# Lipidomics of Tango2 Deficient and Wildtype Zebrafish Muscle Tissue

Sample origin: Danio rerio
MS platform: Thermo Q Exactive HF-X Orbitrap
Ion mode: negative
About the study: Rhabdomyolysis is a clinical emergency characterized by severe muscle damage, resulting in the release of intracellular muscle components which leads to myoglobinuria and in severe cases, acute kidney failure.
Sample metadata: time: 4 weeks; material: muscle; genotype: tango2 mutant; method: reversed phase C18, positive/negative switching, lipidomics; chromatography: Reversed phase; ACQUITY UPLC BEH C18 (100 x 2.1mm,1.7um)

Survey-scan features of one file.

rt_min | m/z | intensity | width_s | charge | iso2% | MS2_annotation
9.95 | 722.6190 | 5.8e7 | 8 | 1 | 11 |
9.95 | 782.6404 | 5.6e7 | 8 | 1 | 13 |
9.95 | 721.6128 | 2.7e6 | 7 | - | - |
9.95 | 814.5394 | 2.6e6 | 7 | 1 | - |
9.95 | 781.6342 | 2.4e6 | 8 | - | - |
9.95 | 772.6117 | 2.4e6 | 7 | 1 | 34 |
9.95 | 850.6285 | 2.2e6 | 7 | 1 | - |
9.95 | 799.6308 | 2.2e6 | 7 | 1 | - |
9.95 | 1520.2819 | 1.6e6 | 5 | 1 | 39 |
9.95 | 834.6550 | 1.1e6 | 7 | - | - |
9.95 | 593.5529 | 8.7e5 | 11 | - | - |
9.95 | 750.5087 | 8.6e5 | 8 | - | - |
9.98 | 896.6065 | 4.2e6 | 7 | 1 | - |
9.98 | 1018.8428 | 2.0e6 | 12 | 1 | - |
9.98 | 997.8716 | 8.3e5 | 16 | - | - |
10.00 | 1540.2043 | 1.4e6 | 5 | 1 | - |
10.00 | 834.5685 | 1.1e6 | 7 | 1 | - |
10.02 | 863.5264 | 1.1e6 | 9 | - | - |
10.02 | 989.4951 | 8.6e5 | 5 | - | - |
10.02 | 916.5419 | 8.4e5 | 7 | 1 | - |
10.02 | 890.5940 | 7.5e5 | 12 | - | - |
10.04 | 802.5631 | 1.1e8 | 8 | 1 | 13 | C43H81NO10P-
10.04 | 742.5416 | 5.6e7 | 8 | 1 | 12 |
10.04 | 1560.1265 | 4.2e6 | 5 | 1 | 48 |
10.04 | 792.5314 | 3.8e6 | 7 | 1 | 39 |
10.04 | 819.5524 | 2.9e6 | 8 | 1 | 17 |
10.04 | 1586.1400 | 2.4e6 | 7 | 1 | 64 |
10.04 | 870.5498 | 1.9e6 | 8 | 1 | - |
10.04 | 218.8998 | 1.3e6 | 11 | - | - |
10.04 | 843.0648 | 7.7e5 | 29 | - | - |
10.06 | 828.5789 | 4.5e7 | 8 | 1 | 14 |
10.06 | 768.5572 | 2.0e7 | 8 | 1 | 13 | C43H80NO8P [M-H]-
10.06 | 911.5681 | 3.1e6 | 8 | 1 | - | PI 40:5, C49H85O13P [M-H]-
10.06 | 1643.1172 | 1.8e6 | 7 | 1 | 70 |
10.06 | 818.5482 | 1.5e6 | 5 | - | - |
10.06 | 845.5669 | 9.9e5 | 8 | - | - |
10.06 | 1612.1502 | 9.3e5 | 9 | 1 | - |
10.06 | 896.5657 | 7.5e5 | 5 | - | - |
10.09 | 885.5526 | 8.4e7 | 7 | 1 | 15 |
10.09 | 953.5398 | 1.4e6 | 8 | 1 | - |
10.09 | 1669.1300 | 1.1e6 | 7 | 1 | - |
10.09 | 555.3860 | 7.5e5 | 5 | - | - |
10.11 | 738.5104 | 1.2e7 | 7 | 1 | - | PE 36:4, C41H74NO8P [M-H]-
10.11 | 764.5229 | 8.7e6 | 8 | 1 | 11 | PE 38:5, C43H76NO8P [M-H]-
10.11 | 688.4935 | 8.6e5 | 8 | 1 | - |
10.13 | 836.5835 | 9.4e6 | 8 | 1 | 16 |
10.13 | 946.6212 | 2.7e6 | 8 | 1 | - |
10.13 | 777.5646 | 1.8e6 | 7 | - | - |
10.15 | 698.5598 | 3.1e6 | 7 | 1 | - |
10.15 | 744.5679 | 2.1e6 | 5 | 1 | - |
10.15 | 862.5983 | 2.0e6 | 7 | 1 | - |
10.15 | 734.5399 | 1.4e6 | 5 | 1 | - |
10.17 | 869.5688 | 1.4e6 | 8 | - | - |
10.17 | 920.5684 | 1.0e6 | 6 | 1 | - |
10.20 | 852.5791 | 3.8e7 | 9 | 1 | 19 | PC 38:5, C46H82NO8P [M+HCOO]-
10.20 | 792.5577 | 1.8e7 | 8 | 1 | 17 |
10.20 | 878.5945 | 9.7e6 | 9 | 1 | 22 |
10.20 | 808.5537 | 2.0e6 | 8 | 1 | 25 |
10.20 | 842.5503 | 1.8e6 | 8 | 1 | 43 |
10.20 | 701.5621 | 1.2e6 | 9 | - | - |
10.20 | 749.5258 | 8.1e5 | 12 | - | - |
10.22 | 861.5525 | 7.0e6 | 8 | 1 | 24 |
10.22 | 725.5626 | 5.1e6 | 8 | 1 | - |
10.22 | 785.5839 | 5.1e6 | 7 | 1 | - | C43H82N2O8P-
10.22 | 818.5743 | 4.3e6 | 9 | 1 | - |
10.22 | 752.5695 | 8.1e5 | 9 | - | - |
10.24 | 746.5157 | 3.0e7 | 8 | 1 | - |
10.24 | 772.5312 | 1.1e7 | 9 | 1 | - |
10.24 | 689.5625 | 4.7e6 | 7 | 1 | - |
10.24 | 554.5169 | 2.8e6 | 7 | 1 | - |
10.24 | 218.8970 | 1.7e6 | 9 | - | - |
10.24 | 814.5033 | 9.4e5 | 7 | 1 | - |
10.24 | 1499.1216 | 9.3e5 | 7 | 1 | - |
10.26 | 797.6072 | 6.5e7 | 7 | 1 | 12 |
10.26 | 737.5857 | 3.5e7 | 7 | 1 | 11 |
10.26 | 776.5245 | 1.7e7 | 8 | 1 | 13 | PE 39:6, C44H76NO8P [M-H]-
10.26 | 714.5104 | 1.0e7 | 7 | 1 | - | PE 34:2, C39H74NO8P [M-H]-
10.26 | 764.5507 | 8.4e6 | 7 | 1 | - |
10.26 | 704.5257 | 5.0e6 | 8 | 1 | - | C38H76NO8P [M-H]-
10.26 | 749.5836 | 4.3e6 | 7 | 1 | - | SM 34:0;O2, C39H81N2O6P [M+HCOO]-
10.26 | 736.5798 | 2.4e6 | 7 | - | - |
10.26 | 814.5970 | 1.5e6 | 9 | - | - |
10.26 | 497.5084 | 1.2e6 | 7 | 1 | - |
10.26 | 600.5230 | 1.2e6 | 7 | - | - |
10.26 | 1529.1420 | 1.2e6 | 5 | - | - |
10.26 | 689.5198 | 9.6e5 | 8 | - | - |
10.28 | 575.5403 | 7.1e7 | 8 | 1 | 8 |
10.28 | 529.5346 | 6.8e7 | 8 | 1 | 7 |
10.28 | 565.5114 | 1.7e7 | 8 | 1 | 33 |
10.28 | 740.5250 | 9.7e6 | 8 | 1 | - | PE 36:3, C41H76NO8P [M-H]-
10.28 | 574.5340 | 4.5e6 | 8 | - | - |
10.28 | 796.6008 | 4.4e6 | 7 | - | - |
10.28 | 528.5283 | 4.2e6 | 7 | - | - |
10.28 | 266.2496 | 2.3e6 | 8 | - | - |
10.28 | 787.5786 | 2.0e6 | 9 | 1 | 48 |
10.28 | 674.4578 | 1.7e6 | 8 | 1 | - |
10.28 | 865.5958 | 1.7e6 | 7 | - | - |
10.28 | 481.5133 | 1.6e6 | 8 | 1 | - |
10.28 | 1550.2171 | 1.3e6 | 5 | 1 | - |
10.28 | 1112.9888 | 1.3e6 | 5 | - | - |
10.28 | 564.5057 | 1.0e6 | 8 | - | - |
10.28 | 643.5282 | 9.4e5 | 8 | 1 | - |
10.28 | 218.8898 | 7.5e5 | 7 | - | - |
10.30 | 654.4003 | 1.1e7 | 9 | 1 | 66 |
10.30 | 790.5652 | 9.1e6 | 8 | 1 | - |
10.30 | 730.5416 | 5.4e6 | 9 | 1 | 11 |
10.30 | 592.5306 | 2.2e6 | 9 | 1 | - |
10.30 | 690.3770 | 1.7e6 | 9 | 1 | 94 |
10.30 | 499.5240 | 1.6e6 | 8 | 1 | - |
10.30 | 840.5783 | 1.4e6 | 7 | 1 | - |
10.30 | 624.4579 | 1.3e6 | 8 | 1 | - |
10.30 | 664.4288 | 1.3e6 | 11 | 1 | - |
10.30 | 808.5152 | 1.1e6 | 20 | - | - |
10.30 | 694.3733 | 7.5e5 | 8 | - | - |
10.30 | 652.4054 | 7.4e5 | 7 | - | - |
10.33 | 816.5798 | 7.1e6 | 15 | 1 | - | PC 35:2, C43H82NO8P [M+HCOO]-
10.33 | 756.5572 | 3.8e6 | 15 | 1 | - | C42H80NO8P [M-H]-
10.33 | 862.5937 | 1.0e6 | 9 | - | - |
10.35 | 774.5422 | 2.6e6 | 15 | 1 | - |
10.35 | 473.2838 | 1.3e6 | 12 | - | - |
10.35 | 862.6182 | 1.3e6 | 25 | - | - |
10.35 | 761.5842 | 1.2e6 | 16 | - | - |
10.37 | 764.5259 | 3.7e7 | 9 | 1 | 15 | PE 38:5, C43H76NO8P [M-H]-
10.37 | 911.5685 | 5.9e6 | 7 | 1 | 19 | PI 40:5, C49H85O13P [M-H]-
10.37 | 748.5312 | 5.7e6 | 8 | 1 | 15 |
10.37 | 832.5139 | 2.0e6 | 9 | 1 | - |
10.39 | 812.5835 | 1.6e6 | 7 | 1 | - |
10.39 | 838.6009 | 8.2e5 | 7 | - | - |
10.42 | 790.5393 | 1.2e7 | 8 | 1 | - |
10.42 | 904.6103 | 6.7e6 | 7 | 1 | - |
10.42 | 887.5675 | 3.2e6 | 8 | 1 | 21 |
10.42 | 844.5902 | 2.5e6 | 8 | 1 | - |
10.42 | 1624.1395 | 1.2e6 | 5 | 1 | - |
10.42 | 552.5014 | 9.4e5 | 5 | 1 | - |
10.42 | 661.6167 | 9.3e5 | 11 | 1 | - |
10.42 | 666.5116 | 8.7e5 | 47 | - | - |
10.42 | 201.8020 | 8.4e5 | 23 | - | - |
10.44 | 878.5944 | 8.7e7 | 7 | 1 | 19 |
10.44 | 818.5736 | 3.9e7 | 7 | 1 | 16 |
10.44 | 868.5647 | 3.3e6 | 7 | 1 | 44 |
10.44 | 895.5846 | 2.4e6 | 8 | 1 | - |
10.44 | 1712.1908 | 2.2e6 | 5 | 1 | - |
10.44 | 946.5809 | 2.1e6 | 7 | 1 | - |
10.44 | 1598.1214 | 1.6e6 | 5 | 1 | 42 |
10.44 | 794.5728 | 1.4e6 | 8 | - | - |
10.44 | 842.5954 | 9.3e5 | 11 | 1 | - |
10.44 | 930.6095 | 8.4e5 | 8 | 1 | - |
10.46 | 1543.1492 | 5.6e6 | 7 | 1 | 52 |
10.46 | 591.5739 | 3.7e6 | 9 | 1 | 13 |
10.46 | 854.5946 | 3.2e6 | 8 | 1 | 20 |
10.46 | 866.5941 | 2.5e6 | 13 | 1 | - |
10.46 | 899.5685 | 2.1e6 | 7 | 1 | - |
10.46 | 992.5723 | 8.0e5 | 7 | - | - |
10.48 | 709.5541 | 1.3e8 | 7 | 1 | 10 |
10.48 | 708.5479 | 8.0e6 | 7 | - | - |
10.48 | 740.5249 | 4.7e6 | 8 | 1 | - | PE 36:3, C41H76NO8P [M-H]-
10.48 | 777.5413 | 4.5e6 | 7 | - | - |
10.48 | 761.5689 | 2.7e6 | 7 | 1 | - |
10.48 | 896.4884 | 2.2e6 | 7 | 1 | - |
10.48 | 288.2933 | 1.3e6 | 7 | - | - |
10.48 | 794.5326 | 8.8e5 | 7 | - | - |
10.50 | 722.5155 | 6.6e6 | 8 | 1 | 10 |
10.50 | 753.5438 | 5.1e6 | 49 | - | - |
10.50 | 760.5312 | 4.4e6 | 8 | 1 | - |
10.50 | 1420.1145 | 3.1e6 | 5 | 1 | 38 |
10.50 | 752.5251 | 2.9e6 | 7 | - | - |
10.50 | 906.6223 | 1.4e6 | 12 | 1 | - |
10.50 | 1442.0985 | 1.2e6 | 7 | 1 | - |
10.50 | 767.5109 | 1.2e6 | 7 | 1 | 46 |
10.50 | 809.4802 | 1.1e6 | 8 | - | - |
10.50 | 854.4798 | 7.7e5 | 5 | 1 | - |
10.50 | 751.5402 | 7.4e5 | 11 | - | - |
10.53 | 621.5850 | 1.1e6 | 9 | 1 | - |
10.55 | 788.5849 | 1.2e6 | 8 | 1 | - |
10.55 | 219.8456 | 8.6e5 | 8 | - | - |
10.57 | 872.6064 | 3.0e6 | 7 | 1 | - |
10.60 | 898.6215 | 3.9e6 | 7 | 1 | 17 |
10.60 | 812.5830 | 1.5e6 | 7 | - | - |
10.62 | 816.5566 | 6.5e6 | 8 | 1 | - | PE 42:7, C47H80NO8P [M-H]-
10.62 | 839.6019 | 1.3e6 | 11 | - | - |
10.62 | 848.5003 | 1.2e6 | 5 | - | - |
10.62 | 875.5184 | 1.1e6 | 8 | - | - |
10.62 | 920.5012 | 8.5e5 | 5 | - | - |
10.64 | 790.5419 | 2.6e8 | 7 | 1 | 14 |
10.64 | 858.5300 | 6.0e6 | 8 | 1 | 20 |
10.64 | 1582.0882 | 5.8e6 | 5 | 1 | 56 |
10.64 | 842.5555 | 3.6e6 | 8 | 1 | - |
10.64 | 977.4761 | 2.3e6 | 8 | 1 | - |
10.64 | 768.5331 | 1.9e6 | 9 | 1 | 48 |
10.64 | 1605.0733 | 1.5e6 | 5 | - | - |
10.64 | 890.4676 | 1.4e6 | 7 | - | - |
10.64 | 747.4980 | 1.1e6 | 48 | - | - |
10.64 | 863.5430 | 1.1e6 | 11 | - | - |
10.64 | 935.4692 | 9.8e5 | 8 | - | - |
10.66 | 778.5632 | 9.4e7 | 7 | 1 | 12 |
10.66 | 718.5414 | 4.4e7 | 7 | 1 | 11 |
10.66 | 1550.1208 | 1.7e7 | 7 | 1 | 44 |
10.66 | 1524.1040 | 9.7e6 | 7 | 1 | 47 |
10.66 | 1513.1283 | 2.0e6 | 7 | 1 | - |
10.66 | 1577.1382 | 1.9e6 | 7 | 1 | - |
